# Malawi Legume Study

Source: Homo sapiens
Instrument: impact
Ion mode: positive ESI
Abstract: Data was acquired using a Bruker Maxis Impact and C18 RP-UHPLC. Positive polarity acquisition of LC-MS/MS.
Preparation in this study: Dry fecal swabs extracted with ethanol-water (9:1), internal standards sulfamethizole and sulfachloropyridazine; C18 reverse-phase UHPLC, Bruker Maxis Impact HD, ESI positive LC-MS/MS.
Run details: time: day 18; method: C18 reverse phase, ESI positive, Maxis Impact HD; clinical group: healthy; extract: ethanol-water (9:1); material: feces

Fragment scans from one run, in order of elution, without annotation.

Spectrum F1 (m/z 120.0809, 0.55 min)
96.998:3,103.050:11
120.081:100

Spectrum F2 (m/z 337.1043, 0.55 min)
124.026:11,146.082:8
154.949:8,165.054:8
175.924:8,239.086:10
239.972:9,243.029:10
244.043:10,258.961:11
261.011:9,331.215:11
335.080:9,337.105:100

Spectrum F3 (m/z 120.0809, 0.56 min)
78.984:11,97.023:8
103.057:13,103.084:11
110.974:5,120.079:100

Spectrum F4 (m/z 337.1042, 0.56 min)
117.054:8,155.079:7
163.030:7,192.947:8
210.146:7,231.049:9
239.994:8,243.982:9
247.099:7,264.955:8
282.086:12,289.185:7
331.223:9,337.102:100

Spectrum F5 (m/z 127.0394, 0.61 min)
84.961:45,85.050:9
88.025:7,98.983:4
102.967:5,104.972:5
111.996:6,127.038:100

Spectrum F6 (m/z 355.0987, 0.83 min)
117.034:12,135.041:9
136.025:7,163.038:100
164.040:24,165.057:25
200.983:7,250.958:8
261.937:7,274.928:12
291.041:10,292.984:7
339.109:8,345.155:8

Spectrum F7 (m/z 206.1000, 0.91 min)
118.064:6,130.069:5
132.079:5,142.065:3
143.072:7,144.081:7
146.060:32,147.065:3
159.095:6,170.060:7
188.038:2,188.070:100
189.073:11,206.098:3

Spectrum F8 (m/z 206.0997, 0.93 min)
118.064:7,132.081:4
142.066:4,144.081:12
145.065:2,146.059:35
147.066:2,159.090:7
188.069:100,189.073:12
206.096:3

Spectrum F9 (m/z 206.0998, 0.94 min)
117.057:2,118.064:9
132.081:6,143.073:3
144.080:10,146.060:25
159.092:7,188.070:100
189.075:9

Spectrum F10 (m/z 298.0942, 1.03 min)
95.082:7,127.111:8
136.018:10,136.061:100
163.032:12,181.032:11
195.020:7,234.112:9
244.874:7,249.042:6
251.079:6,257.243:8
283.171:9,298.095:14

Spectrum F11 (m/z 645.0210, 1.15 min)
293.017:76,339.060:66
339.228:61,413.288:71
423.809:90,450.083:100
456.892:82,512.526:71
527.530:61,528.332:87
560.080:71,572.211:90
603.017:68,606.111:92

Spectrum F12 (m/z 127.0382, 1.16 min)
84.959:22,100.074:5
102.970:14,109.023:6
127.038:100

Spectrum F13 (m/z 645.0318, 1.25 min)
138.850:45,140.132:62
157.099:45,454.518:50
497.383:48,499.265:75
515.422:61,530.245:61
543.572:50,579.359:66
581.955:57,585.134:55
622.040:100,641.487:45

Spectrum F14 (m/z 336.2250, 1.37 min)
84.954:8,100.078:9
139.038:11,165.042:11
206.113:18,221.004:8
224.984:10,227.096:10
245.070:9,268.949:10
277.198:11,297.961:8
333.107:12,336.226:100

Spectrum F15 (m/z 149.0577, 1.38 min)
84.960:10,103.035:10
105.963:8,115.025:11
125.966:6,130.002:5
142.054:11,149.060:100

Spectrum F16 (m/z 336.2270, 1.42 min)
125.086:13,136.074:12
171.150:11,189.037:14
201.039:16,206.118:98
207.117:13,221.226:13
243.035:18,254.992:14
267.035:13,286.019:11
308.996:19,336.225:100

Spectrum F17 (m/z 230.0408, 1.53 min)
118.090:8,123.042:7
128.891:6,169.124:6
186.037:7,188.117:8
200.985:6,205.966:6
230.040:100

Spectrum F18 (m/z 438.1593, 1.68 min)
179.030:14,182.043:16
196.058:11,238.072:33
280.087:17,298.094:13
336.134:14,340.105:12
376.119:16,377.101:12
386.935:12,400.125:100
418.126:15,420.143:50

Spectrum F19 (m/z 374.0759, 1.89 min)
131.086:5,135.045:6
145.028:8,163.039:100
164.042:6,186.013:4
193.028:4,215.052:4
229.161:4,255.019:5
273.001:4,273.033:5
314.032:5,361.971:4

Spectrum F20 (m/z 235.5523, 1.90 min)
124.986:10,134.024:11
135.045:8,142.999:13
145.025:7,161.014:7
163.039:100,175.009:8
185.048:9,189.006:11
190.012:8,224.050:13
231.017:11,231.913:8

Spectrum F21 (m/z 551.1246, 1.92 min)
117.031:4,163.038:100
164.044:9,172.997:6
231.015:5,237.002:5
255.022:7,273.030:5
287.048:4,317.070:6
355.070:4,374.077:31
375.083:5,377.090:6

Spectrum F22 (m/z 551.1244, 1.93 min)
117.035:8,135.042:20
163.038:100,164.043:16
165.048:5,231.023:7
374.076:38,377.086:8
392.966:5,395.089:5
411.059:10,429.068:15
447.087:8,551.118:8

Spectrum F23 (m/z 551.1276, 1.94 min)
162.163:7,163.039:100
189.007:5,374.073:17
382.031:7,393.053:8
411.060:10,421.085:5
438.011:5,464.949:6
471.729:6,473.069:6
525.060:6,551.127:5

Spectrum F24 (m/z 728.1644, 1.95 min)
145.028:8,163.036:29
273.024:11,321.985:7
374.076:6,377.082:100
378.088:24,410.967:6
446.286:6,491.976:7
499.027:7,551.124:8
551.632:11,658.405:8

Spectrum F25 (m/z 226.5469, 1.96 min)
107.084:6,118.943:8
142.999:12,163.038:100
174.030:8,179.954:7
184.975:10,189.002:7
193.001:6,196.064:10
198.029:9,212.999:10
215.040:9,224.041:11

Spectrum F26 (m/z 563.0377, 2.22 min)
266.031:5,293.015:100
293.145:5,294.014:20
295.015:11,308.947:6
316.068:5,377.182:6
396.950:7,397.929:7
427.454:5,431.756:6
437.470:5,494.151:5

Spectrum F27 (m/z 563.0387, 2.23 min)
293.013:100,294.016:23
295.015:12,311.024:13
330.958:5,345.003:7
363.004:4,366.170:4
428.039:4,470.048:4
504.995:4,505.199:5
505.506:5,506.921:4

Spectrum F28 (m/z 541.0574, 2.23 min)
115.012:4,156.011:80
216.050:4,270.978:8
271.031:100,272.035:14
273.028:15,275.166:5
339.980:4,363.006:8
363.446:4,366.006:4
416.284:4,507.501:6

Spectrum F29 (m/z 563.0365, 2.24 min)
92.052:4,223.075:4
271.035:7,279.134:4
291.939:4,292.978:12
293.013:100,295.092:4
311.025:15,312.030:4
413.018:4,423.379:6
522.964:4,550.270:4

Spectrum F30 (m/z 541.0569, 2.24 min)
116.028:9,156.011:45
157.018:7,159.018:5
192.067:6,252.870:6
271.032:100,272.031:17
273.027:6,287.981:5
330.018:7,359.138:6
462.989:7,465.027:6
